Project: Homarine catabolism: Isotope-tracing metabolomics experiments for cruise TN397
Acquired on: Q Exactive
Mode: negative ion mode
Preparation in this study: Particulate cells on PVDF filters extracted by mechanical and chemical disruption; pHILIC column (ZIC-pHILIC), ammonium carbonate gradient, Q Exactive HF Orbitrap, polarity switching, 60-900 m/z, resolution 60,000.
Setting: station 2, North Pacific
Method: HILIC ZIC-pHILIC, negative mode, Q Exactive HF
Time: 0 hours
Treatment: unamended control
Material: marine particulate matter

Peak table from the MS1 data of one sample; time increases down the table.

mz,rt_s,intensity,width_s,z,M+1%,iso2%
210.078,526,5.6e4,13,-,-,-
242.104,526,5.3e4,22,-,-,-
94.931,526,4.8e4,6,-,-,-
61.017,527,5.0e5,7,-,-,-
61.002,527,2.4e5,5,-,-,-
256.059,527,1.3e5,17,-,-,-
178.036,528,8.3e4,12,-,-,-
155.910,529,1.3e5,31,-,-,-
157.907,529,1.3e5,20,-,-,-
278.055,529,5.2e4,10,-,-,-
288.909,530,5.9e4,36,-,-,-
154.946,530,4.8e4,16,-,-,-
76.003,531,5.6e4,10,-,-,-
215.009,531,4.4e4,15,-,-,-
80.964,532,5.2e5,8,-,-,-
210.931,532,3.7e5,41,-,-,-
312.909,532,6.9e4,29,-,-,-
160.097,532,5.8e4,11,-,-,-
136.877,532,4.9e4,14,-,-,-
92.927,533,4.2e5,25,-,-,-
209.934,533,9.7e4,34,-,-,-
92.959,534,6.5e4,42,-,-,-
178.061,534,4.5e4,8,-,-,-
90.009,535,1.8e5,7,-,-,-
101.023,535,9.4e4,45,-,-,-
196.074,535,6.2e4,12,-,-,-
258.921,535,4.9e4,43,-,-,-
330.919,536,1.2e5,26,-,-,-
61.036,536,7.1e4,32,-,-,-
123.067,536,4.7e4,8,-,-,-
286.912,537,1.3e5,25,-,-,-
96.921,537,6.3e4,14,-,-,-
154.017,538,2.8e5,28,-,-,-
110.925,538,9.2e4,21,-,-,-
215.009,538,4.3e4,47,-,-,-
186.018,539,1.2e5,12,-,-,-
61.017,540,3.1e5,5,-,-,-
270.112,540,1.6e5,13,-,-,-
272.109,540,5.8e4,8,-,-,-
314.905,540,4.6e4,8,-,-,-
128.891,541,3.5e5,32,-,-,-
232.925,541,7.6e4,13,-,-,-
332.916,541,6.3e4,39,-,-,-
182.058,542,6.6e4,8,-,-,-
133.015,542,5.9e4,13,-,-,-
417.229,542,5.6e4,18,-,-,-
188.015,542,4.5e4,9,-,-,-
258.099,544,6.2e4,14,-,-,-
76.969,544,4.7e5,34,-,-,-
208.110,544,1.2e5,11,-,-,-
152.038,544,4.6e4,12,-,-,-
94.924,546,3.6e5,45,-,-,-
61.001,546,2.5e5,13,-,-,-
259.936,546,5.9e4,22,-,-,-
73.016,547,5.4e4,12,-,-,-
142.040,547,4.6e4,7,-,-,-
204.089,548,6.3e4,8,-,-,-
176.057,548,4.8e4,8,-,-,-
183.067,548,4.3e4,33,-,-,-
131.035,549,5.2e5,7,-,-,-
133.051,549,5.2e5,5,-,-,-
120.056,549,4.8e5,7,-,-,-
118.040,549,4.3e5,5,-,-,-
148.051,549,4.2e5,6,1,7,-
130.040,549,4.0e5,7,1,6,-
171.067,549,3.6e5,5,-,-,-
163.062,549,3.4e5,7,-,-,-
107.043,549,3.4e5,42,-,-,-
147.067,549,2.9e5,7,-,-,-
157.051,549,2.9e5,7,-,-,-
175.061,549,2.8e5,18,-,-,-
90.009,549,2.4e5,7,-,-,-
93.008,549,2.3e5,7,-,-,-
135.067,549,2.1e5,5,-,-,-
177.077,549,1.6e5,5,-,-,-
179.057,549,1.6e5,4,-,-,-
149.046,549,1.6e5,7,-,-,-
108.056,549,1.6e5,5,-,-,-
189.078,549,1.5e5,7,-,-,-
146.071,549,1.5e5,5,-,-,-
173.083,549,1.5e5,5,-,-,-
172.028,549,1.5e5,8,-,-,-
160.062,549,1.4e5,5,-,-,-
162.066,549,1.4e5,7,-,-,-
200.094,549,1.2e5,5,-,-,-
198.078,549,1.2e5,7,-,-,-
133.040,549,1.2e5,5,-,-,-
161.046,549,1.1e5,6,-,-,-
119.024,549,1.1e5,5,-,-,-
162.078,549,9.8e4,7,-,-,-
184.062,549,9.7e4,5,-,-,-
202.073,549,9.4e4,7,-,-,-
158.046,549,8.7e4,6,-,-,-
216.089,549,8.5e4,5,-,-,-
213.089,549,8.4e4,4,-,-,-
151.062,549,8.4e4,6,-,-,-
120.019,549,8.3e4,7,-,-,-
123.019,549,8.3e4,7,-,-,-
174.078,549,8.2e4,5,-,-,-
186.043,549,8.1e4,6,-,-,-
225.089,549,7.4e4,7,-,-,-
228.089,549,7.2e4,6,-,-,-
264.968,549,7.1e4,5,-,-,-
166.061,549,6.9e4,5,-,-,-
191.093,549,6.5e4,5,-,-,-
178.062,549,6.5e4,4,-,-,-
174.067,549,6.4e4,5,-,-,-
94.040,549,6.3e4,10,-,-,-
126.030,549,6.3e4,6,-,-,-
188.093,549,6.2e4,49,-,-,-
154.061,549,6.0e4,3,-,-,-
188.057,549,5.7e4,7,-,-,-
205.073,549,5.6e4,6,-,-,-
230.105,549,5.3e4,5,-,-,-
199.073,549,5.2e4,5,-,-,-
94.004,549,5.2e4,44,-,-,-
211.073,549,5.2e4,4,-,-,-
88.987,549,5.2e4,5,-,-,-
156.056,549,4.9e4,10,-,-,-
184.028,549,4.6e4,5,-,-,-
290.073,549,4.5e4,5,-,-,-
210.078,549,4.5e4,7,-,-,-
147.030,549,4.4e4,5,-,-,-
243.100,549,4.4e4,7,-,-,-
196.065,550,1.9e5,97,-,-,-
112.039,550,4.3e4,7,-,-,-
92.927,551,5.3e5,22,-,-,-
412.148,551,2.2e5,13,1,16,-
156.997,551,1.1e5,75,-,-,-
194.058,551,5.0e4,9,-,-,-
253.093,551,4.9e4,12,-,-,-
289.070,552,3.1e5,13,-,-,-
291.067,552,8.7e4,14,-,-,-
134.864,552,4.7e4,16,-,-,-
61.017,553,4.4e5,11,-,-,-
259.130,554,4.7e4,31,-,-,-
99.969,556,5.3e4,43,-,-,-
194.803,557,4.7e4,35,-,-,-
91.029,558,4.6e5,13,-,-,-
121.051,558,2.6e5,43,-,-,-
257.939,559,2.0e5,18,-,-,-
147.067,559,1.8e5,32,-,-,-
259.936,559,6.3e4,8,-,-,-
248.053,561,2.9e5,131,-,-,-
247.061,561,6.5e4,42,-,-,-
94.924,562,3.5e5,5,-,-,-
66.008,563,2.8e5,15,-,-,-
76.987,563,2.5e5,4,-,-,-
135.030,563,6.2e4,15,-,-,-
195.044,563,6.1e4,30,-,-,-
76.003,563,5.3e4,9,-,-,-
73.016,563,4.5e4,8,-,-,-
92.927,564,5.0e5,7,-,-,-
132.867,566,4.8e4,35,-,-,-
92.927,569,4.8e5,5,-,-,-
97.972,569,1.3e5,53,-,-,-
152.995,570,3.4e5,14,-,-,-
91.029,571,3.9e5,48,-,-,-
80.916,571,3.6e5,29,-,-,-
94.924,573,3.5e5,9,-,-,-
114.055,573,9.1e4,15,-,-,-
132.056,574,4.4e5,16,-,-,-
109.040,575,4.2e5,31,-,-,-
156.004,575,8.6e4,32,-,-,-
61.017,578,2.4e5,9,-,-,-
80.024,578,9.7e4,32,-,-,-
94.924,579,3.6e5,12,-,-,-
80.964,582,2.3e5,54,-,-,-
99.019,582,1.2e5,12,-,-,-
187.097,582,6.6e4,11,-,-,-
126.902,583,5.9e4,29,-,-,-
129.892,583,5.7e4,71,-,-,-
282.084,583,5.2e4,9,-,-,-
132.056,583,4.8e5,23,-,-,-
318.061,583,7.0e4,11,-,-,-
99.019,589,9.4e4,4,-,-,-
128.891,591,4.3e5,38,-,-,-
61.001,592,1.5e5,9,-,-,-
105.018,594,7.5e4,14,-,-,-
74.939,596,4.2e5,29,-,-,-
414.163,596,2.2e5,17,1,24,-
143.045,596,5.9e4,12,-,-,-
450.140,597,4.5e5,16,1,19,31
149.045,597,1.3e5,12,-,-,-
122.035,598,1.9e5,19,-,-,-
412.148,599,6.2e4,9,-,-,-
155.011,601,1.5e5,12,-,-,-
291.067,603,1.0e5,13,-,-,-
99.019,603,1.0e5,18,-,-,-
204.037,603,5.8e4,12,-,-,-
138.030,603,5.8e4,6,-,-,-
74.939,604,5.3e5,7,-,-,-
128.891,604,4.4e5,6,-,-,-
167.012,604,3.3e5,24,-,-,-
289.070,605,3.1e5,12,-,-,-
166.063,605,1.1e5,11,-,-,-
202.040,605,9.0e4,12,-,-,-
94.924,607,3.4e5,22,-,-,-
61.017,607,1.2e5,14,-,-,-
187.061,608,1.0e5,13,-,-,-
94.924,610,3.2e5,4,-,-,-
132.056,610,3.6e5,10,-,-,-
112.998,611,1.9e5,120,-,-,-
95.024,611,1.1e5,26,-,-,-
112.014,612,6.6e4,46,-,-,-
96.921,613,7.2e4,70,-,-,-
94.924,614,3.2e5,4,-,-,-
327.120,615,1.3e5,12,1,26,-
250.049,615,7.5e4,43,-,-,-
109.040,617,3.6e5,25,-,-,-
94.924,617,3.5e5,8,-,-,-
80.024,618,9.0e4,5,-,-,-
596.496,618,7.4e4,27,-,-,-
497.660,618,4.4e4,16,-,-,-
91.029,619,2.7e5,24,-,-,-
245.114,619,4.8e4,12,-,-,-
134.883,620,4.7e4,33,-,-,-
696.664,622,4.3e4,21,-,-,-
125.945,622,2.3e5,39,-,-,-
514.994,622,5.6e4,6,-,-,-
571.992,624,4.3e4,12,-,-,-
167.020,625,2.2e5,11,-,-,-
838.006,625,8.5e4,33,-,-,-
94.924,626,3.5e5,6,-,-,-
90.009,626,1.8e5,17,-,-,-
694.002,626,6.3e4,18,-,-,-
694.668,626,5.5e4,30,-,-,-
332.479,626,4.7e4,29,-,-,-
458.996,626,4.5e4,26,-,-,-
597.495,627,8.2e4,17,-,-,-
435.489,627,7.3e4,10,-,-,-
836.009,627,6.5e4,13,-,-,-
146.966,627,4.8e4,36,-,-,-
515.328,627,4.3e4,10,-,-,-
836.675,628,5.7e4,17,-,-,-
839.004,628,5.6e4,8,-,-,-
132.056,629,4.2e5,22,-,-,-
76.987,629,9.0e4,6,-,-,-
127.050,629,8.5e4,12,-,-,-
160.061,630,1.9e5,10,-,-,-
488.493,630,6.8e4,19,-,-,-
569.995,630,6.1e4,13,-,-,-
497.660,630,5.1e4,12,-,-,-
270.112,630,4.6e4,10,-,-,-
96.921,631,6.1e4,6,-,-,-
144.869,632,1.4e5,51,-,-,-
110.916,632,7.5e4,37,-,-,-
277.093,633,2.5e5,13,-,-,-
127.942,633,1.0e5,41,-,-,-
383.485,633,7.8e4,17,-,-,-
621.999,633,6.9e4,30,-,-,-
552.660,633,5.2e4,6,-,-,-
136.032,633,7.6e4,11,-,-,-
203.056,633,6.8e4,14,-,-,-
125.945,634,2.8e5,15,-,-,-
250.976,634,1.8e5,45,-,-,-
91.966,634,1.3e5,38,-,-,-
345.131,634,1.2e5,9,1,15,-
331.480,634,9.3e4,37,-,-,-
358.980,634,8.8e4,32,-,-,-
252.973,634,6.6e4,42,-,-,-
499.657,634,6.1e4,7,-,-,-
677.000,634,5.1e4,18,-,-,-
568.996,634,4.8e4,25,-,-,-
840.003,634,4.4e4,7,-,-,-
144.969,635,3.9e5,42,-,-,-
354.986,635,1.7e5,42,-,-,-
464.987,635,1.7e5,40,1,28,37
460.993,635,1.3e5,44,-,-,-
299.986,635,1.3e5,44,-,-,-
407.989,635,1.1e5,35,-,-,-
515.993,635,9.5e4,40,-,-,-
461.991,635,9.0e4,12,-,-,-
489.492,635,8.3e4,25,-,-,-
624.995,635,7.8e4,7,1,59,-
382.486,635,7.7e4,13,-,-,-
516.991,635,5.9e4,9,-,-,-
542.495,635,5.8e4,11,-,-,-
837.340,635,5.6e4,9,-,-,-
381.488,635,5.2e4,15,-,-,-
695.999,635,4.9e4,12,-,-,-
434.491,635,4.5e4,15,-,-,-
197.973,636,4.5e5,51,-,-,-
123.948,636,2.8e5,45,-,-,-
303.980,636,2.6e5,44,-,-,-
356.983,636,2.1e5,31,-,-,-
106.922,636,2.0e5,49,-,-,-
108.919,636,2.0e5,53,-,-,-
329.483,636,1.9e5,38,-,-,-
246.982,636,1.8e5,39,-,-,-
409.986,636,1.7e5,28,1,43,57
357.982,636,9.8e4,28,-,-,-
623.996,636,8.1e4,20,-,-,-
517.990,636,8.0e4,19,1,49,43
353.988,636,7.7e4,9,-,-,-
498.991,636,7.1e4,5,-,-,-
838.671,636,6.9e4,8,-,-,-
598.493,636,6.8e4,6,-,-,-
695.333,636,6.2e4,33,-,-,-
659.333,636,6.0e4,6,-,-,-
352.989,636,5.6e4,13,-,-,-
544.491,636,4.8e4,29,-,-,-
301.983,637,3.0e5,41,-,-,-
462.990,637,2.1e5,37,-,-,-
355.985,637,1.6e5,31,-,-,-
199.970,637,1.1e5,39,-,-,-
463.988,637,1.1e5,16,-,-,-
327.486,637,9.1e4,33,-,-,-
408.988,637,8.7e4,22,-,-,-
622.998,637,8.5e4,24,-,-,-
437.487,637,8.4e4,13,-,-,-
384.483,637,7.0e4,8,-,-,-
595.497,637,6.7e4,9,-,-,-
491.488,637,6.2e4,28,-,-,-
570.993,637,5.3e4,11,-,-,-
513.996,637,4.4e4,31,-,-,-
330.481,638,1.6e5,30,-,-,-
328.484,638,1.6e5,36,-,-,-
305.977,638,1.1e5,27,-,-,-
436.488,638,7.3e4,20,-,-,-
302.981,638,5.5e4,5,-,-,-
545.490,638,4.8e4,6,-,-,-
492.487,638,4.7e4,22,-,-,-
543.493,638,4.6e4,8,-,-,-
438.485,638,4.6e4,24,-,-,-
599.492,638,4.5e4,6,-,-,-
174.076,639,4.6e5,9,1,7,-
490.490,639,8.4e4,18,-,-,-
837.008,639,5.5e4,7,-,-,-
148.863,640,6.4e4,29,-,-,-
305.088,641,1.3e5,16,-,-,-
111.926,642,5.2e4,21,-,-,-
202.073,642,4.7e4,5,-,-,-
195.044,642,4.3e4,7,-,-,-
94.924,643,4.0e5,10,-,-,-
146.866,643,1.5e5,34,-,-,-
99.019,643,1.2e5,6,-,-,-
128.900,643,7.7e4,12,-,-,-
116.001,643,4.3e4,6,-,-,-
132.867,644,5.4e4,22,-,-,-
110.925,645,3.9e5,37,-,-,-
112.922,645,3.0e5,29,-,-,-
126.902,645,1.2e5,13,-,-,-
99.019,645,8.3e4,4,-,-,-
114.919,645,8.5e4,17,-,-,-
113.923,645,5.1e4,13,-,-,-
118.050,646,2.4e5,11,-,-,-
134.883,646,1.4e5,6,-,-,-
189.088,646,5.6e4,7,-,-,-
155.910,647,5.2e5,4,1,14,84
217.930,647,2.5e5,4,-,-,-
122.035,647,2.3e5,4,-,-,-
92.959,647,2.3e5,16,-,-,-
219.927,647,2.0e5,4,-,-,-
286.912,647,1.8e5,11,-,-,-
132.953,647,1.4e5,74,-,-,-
79.956,647,1.3e5,13,-,-,-
232.924,647,1.2e5,6,-,-,-
330.919,647,1.1e5,4,-,-,-
94.956,647,8.7e4,12,-,-,-
100.970,647,8.1e4,15,-,-,-
313.024,647,7.7e4,7,-,-,-
312.909,647,7.7e4,5,-,-,-
332.916,647,5.1e4,5,-,-,-
130.956,648,3.5e5,64,-,-,-
134.894,648,3.2e5,8,-,-,-
133.051,648,2.7e5,11,-,-,-
118.040,648,2.7e5,11,-,-,-
245.043,648,1.5e5,8,-,-,-
209.934,648,1.5e5,11,-,-,-
219.045,648,1.5e5,9,-,-,-
136.891,648,1.3e5,7,-,-,-
181.965,648,1.0e5,6,-,-,-
161.082,648,8.8e4,6,-,-,-
159.905,648,8.4e4,6,-,-,-
183.052,648,8.3e4,15,-,-,-
108.936,648,8.1e4,9,-,-,-
142.040,648,7.9e4,8,-,-,-
107.037,648,6.7e4,10,-,-,-
184.062,648,5.6e4,10,-,-,-
134.865,648,4.3e4,6,-,-,-
217.048,649,4.2e5,9,-,-,-
247.041,649,5.6e4,10,-,-,-
211.931,649,5.3e4,8,-,-,-
253.093,650,3.1e5,8,-,-,-
117.018,650,8.0e4,7,-,-,-
169.833,650,7.1e4,9,-,-,-
205.159,650,6.3e4,54,-,-,-
96.918,650,5.9e4,12,-,-,-
104.024,650,5.7e4,8,-,-,-
166.062,650,5.0e4,20,-,-,-
173.046,651,6.0e4,12,-,-,-
167.836,651,5.1e4,16,-,-,-
97.018,651,4.8e4,18,-,-,-
88.039,651,4.8e4,6,-,-,-
181.071,652,2.3e5,8,-,-,-
330.061,652,5.0e4,12,-,-,-
288.120,653,5.3e4,10,-,-,-
183.067,653,5.3e4,7,-,-,-
99.019,654,1.6e5,14,-,-,-
